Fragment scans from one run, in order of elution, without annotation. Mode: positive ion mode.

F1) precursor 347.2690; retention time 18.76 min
209.0351 999
329.2230 672
330.2191 235
195.0931 183
223.0090 40
318.0890 40
210.2201 39
291.2191 38

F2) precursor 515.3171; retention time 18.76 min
343.2630 999
497.2910 538
344.1190 260
498.2941 253
329.1501 222
347.2281 104
487.1660 101
361.2231 87
470.2040 81
479.1910 59
445.2790 52
496.2040 48
201.0861 46
488.1371 45
499.0330 42
330.0581 38
402.0011 37
361.9980 36
371.2041 36
457.3111 32
460.2401 31
345.1820 29
305.2400 29
440.9720 28
471.1940 27
328.2080 26
219.0600 25
400.9390 25
409.2720 25
285.0891 24
478.3200 24
194.1310 23
194.9871 21
348.2791 20
472.1760 20

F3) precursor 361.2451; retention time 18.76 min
209.1761 999
343.2260 371
194.1031 307
219.0941 127
195.1860 117
175.1170 79
344.3011 78
261.9541 61
279.0240 56
201.1170 50
240.1260 42
125.0291 34
278.0500 32
323.2230 30
139.0230 28
261.0610 27
210.1031 22

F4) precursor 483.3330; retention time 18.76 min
175.1021 999
233.1771 994
291.1761 666
309.2090 498
425.2811 438
349.2220 236
367.2240 214
251.1541 201
464.2701 121
465.2931 114
407.2941 77
159.0861 54
436.1811 41
173.1821 33
454.1311 32
455.0421 30
439.2190 28
233.9250 27
231.1671 25
437.2811 22
352.9951 21

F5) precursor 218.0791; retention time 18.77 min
172.0621 999
190.1091 780
200.0711 323
189.0801 299
173.0511 294
161.1041 279
199.1771 275
175.0741 236
147.0761 205
162.0820 184
144.0990 176
191.1381 176
136.1271 147
159.0461 140
164.0311 121
177.0721 120
138.0420 117
176.1230 109
165.9541 83
148.1661 83
133.1051 70
145.1640 65
187.9341 64
201.0601 59
121.1360 58
171.0901 57
135.0581 56
173.9891 53
203.1051 53
134.0991 52
157.0521 51
123.0530 45
163.1170 45
131.1151 45
123.8581 39
155.9580 32

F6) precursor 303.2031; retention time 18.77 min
285.1911 999
275.1510 469
229.1690 286
243.1721 260
247.0670 191
175.1151 182
257.1660 176
215.1781 160
274.2161 153
217.1801 140
286.0410 131
284.2060 129
267.1841 129
276.1351 123
261.1400 115
233.1351 114
163.1351 110
259.1500 97
189.0571 85
147.1821 85
199.2410 84
133.1000 78
193.1561 73
177.2031 69
159.0961 69
181.1490 68
227.2571 66
187.1591 64
221.1570 63
203.1601 62
178.1160 60
207.1670 59
219.2161 59
201.1440 59
213.2151 58
149.0751 55

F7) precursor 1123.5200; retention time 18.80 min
1010.3791 999
601.3151 685
953.3751 546
840.3981 412
1011.4211 370
523.2621 254
488.2010 218
573.3571 208
841.4230 192
954.3300 190
812.3870 164
602.3110 146
1105.4550 100
1106.4651 91
460.2621 91
452.2701 90
574.3561 86
489.1681 78
1095.5011 72
729.3641 69
672.3091 65
693.3080 54
524.2181 53
955.6801 52
993.4690 49
842.3730 48
1096.4861 48
813.3130 47
730.4880 46
1009.2441 45
431.2080 41
992.4111 40
559.2051 38
499.2880 34
453.2511 31
395.2220 30

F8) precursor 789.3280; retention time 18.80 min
601.2841 999
602.2910 395
573.3580 316
574.3101 140
488.2171 89
431.1120 45
318.2711 33
583.1771 33
460.1810 32
603.4041 28
489.1130 27
556.1281 24
403.2940 24
499.5231 23

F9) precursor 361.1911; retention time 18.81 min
317.2880 999
342.2151 706
343.2451 687
344.2841 468
332.2780 331
316.0741 281
318.2491 270
302.3241 268
334.1521 217
333.1900 207
331.3441 202
315.1031 195
247.0931 163
235.1541 143
305.2101 141
325.2150 130
287.1471 106
314.1320 94
279.2411 93
265.1800 93
330.1431 91
319.0990 89
264.1750 83
243.2060 83
229.0740 79
299.2240 76
301.0420 75
163.0561 71
207.0811 68
199.1380 67
147.1000 66
282.1950 64
261.1431 64
256.9971 62
115.0740 60
243.9891 57

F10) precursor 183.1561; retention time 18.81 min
155.1691 999
138.1191 875
127.0351 150
156.0790 71
69.9731 61
139.0701 46

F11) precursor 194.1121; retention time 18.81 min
175.1771 999
166.1401 478
165.1221 389
69.9661 360
179.0931 358
167.0871 338
105.0251 290
107.0741 265
151.0471 240
152.0321 233
138.0400 135
133.0961 124
185.0360 119
121.0951 91
149.0600 69
119.0901 67
180.1841 60
108.0041 59
123.0280 59
98.1131 52
71.0910 51
110.1221 49
114.1480 38
96.0610 31
146.9930 31
122.1260 30
135.1190 27
137.0640 27
152.9840 25
177.0390 25
123.8820 24
136.0610 21
105.9811 21
124.8981 21

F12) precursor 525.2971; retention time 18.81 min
507.3401 999
489.3491 456
471.4040 232
497.1470 92
481.3191 61
453.3130 58
479.2851 48
365.1551 45
508.1971 41
490.1821 32
506.1870 29
482.1900 24
496.1851 22
393.1581 21
347.2010 20
498.1940 20

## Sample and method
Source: Trichophyton erinacei
Acquired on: Orbitrap Fusion
Extract: HP-20 resin, acetone eluate
Material: culture broth extract
Medium: Sabouraud dextrose broth
Strain: IMI 101051
Project: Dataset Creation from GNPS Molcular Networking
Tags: Hedgehog, Trichophyton, Benzylpenicillin
MassIVE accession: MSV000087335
